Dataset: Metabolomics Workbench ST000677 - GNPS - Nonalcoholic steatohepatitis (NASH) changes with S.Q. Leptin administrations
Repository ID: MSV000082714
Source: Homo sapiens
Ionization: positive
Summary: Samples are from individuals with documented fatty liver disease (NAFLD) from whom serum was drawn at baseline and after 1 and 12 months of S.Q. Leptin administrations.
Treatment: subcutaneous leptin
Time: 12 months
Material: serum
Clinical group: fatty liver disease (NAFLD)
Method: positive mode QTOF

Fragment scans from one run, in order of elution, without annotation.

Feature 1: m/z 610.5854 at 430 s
mz,intensity
59.0629,16
264.2683,2
311.2567,4
312.2622,6
313.2639,4
337.2711,3
338.2748,7
339.2806,5
534.5215,3
552.5378,1
574.4886,1
575.4930,20
593.5034,6
610.5837,100

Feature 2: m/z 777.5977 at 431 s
mz,intensity
184.0733,16
185.0759,6
186.0770,4
307.3014,3
385.2712,82
386.2767,100
387.2861,3
388.2906,4
392.2892,43
393.2951,37
508.2761,6
509.2864,5
635.5353,4
636.5413,43
759.5531,6

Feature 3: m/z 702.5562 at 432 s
mz,intensity
266.2817,3
279.2707,3
313.2711,34
339.2906,100
364.2616,44
390.2739,19
462.3033,6
561.5204,38
684.5314,5

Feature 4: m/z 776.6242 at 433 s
mz,intensity
184.0734,6
294.3163,4
307.2986,4
385.2741,100
392.2926,52
508.2812,8
635.5392,33
758.5486,4

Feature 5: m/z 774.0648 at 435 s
mz,intensity
184.0737,100
185.0770,4
593.5564,4
631.5790,4
632.5298,5
632.5613,17
682.5421,5
755.6414,5

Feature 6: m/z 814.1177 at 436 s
mz,intensity
125.0007,5
184.0734,100
185.0764,21
811.0248,4

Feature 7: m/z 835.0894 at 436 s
mz,intensity
146.9819,6
184.0729,44
491.2472,4
629.5477,15
630.5480,4
651.5280,92
652.5245,14
775.5197,100
776.5272,37
835.0980,13

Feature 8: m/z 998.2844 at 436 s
mz,intensity
147.0663,1
207.0320,1
223.0662,1
281.0501,7
341.0197,7
355.0663,16
371.0988,20
415.0258,2
429.0890,15
445.1200,13
503.0963,3
503.1144,6
519.1235,1
519.1343,1
781.6140,1
782.6126,1
812.6507,1
834.5818,1
834.6346,1
963.2433,12
981.5922,3
995.0611,3
998.2908,100

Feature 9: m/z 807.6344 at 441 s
mz,intensity
184.0713,5
579.5349,4
624.5690,11
720.5508,3
748.5588,18
781.6169,1
807.6271,100

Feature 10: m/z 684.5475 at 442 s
mz,intensity
123.1203,2
135.1194,2
145.1018,2
159.1149,2
189.1557,2
201.1577,3
213.1636,1
215.1774,2
243.2100,2
263.2366,3
295.2304,2
295.2479,1
307.2241,2
311.2674,6
313.2554,6
335.2629,3
337.2738,23
339.2701,6
363.2844,5
363.3037,2
365.3056,2
385.2773,2
387.2895,14
389.3116,4
405.2952,2
413.2945,3
624.3116,2
624.3382,1
625.4565,1
649.5187,35
667.5217,43
684.5489,100

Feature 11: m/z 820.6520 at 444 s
mz,intensity
184.0732,29
762.5986,100

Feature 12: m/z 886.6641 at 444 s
mz,intensity
165.0901,2
184.0756,5
261.2219,2
279.2353,2
347.2639,3
357.2319,2
357.2517,2
359.2566,2
375.2611,2
385.2435,3
403.2447,8
421.2547,3
421.2699,6
431.3892,9
431.4215,2
439.2679,21
504.3439,2
602.3168,3
605.5386,2
703.5637,4
785.5804,2
785.6343,3
786.5906,6
786.6248,7
788.5938,2
788.6453,2
798.6333,2
799.6387,2
804.5374,1
820.5989,2
826.5611,7
826.6211,1
827.4897,4
828.6476,6
883.7847,2
886.6718,100
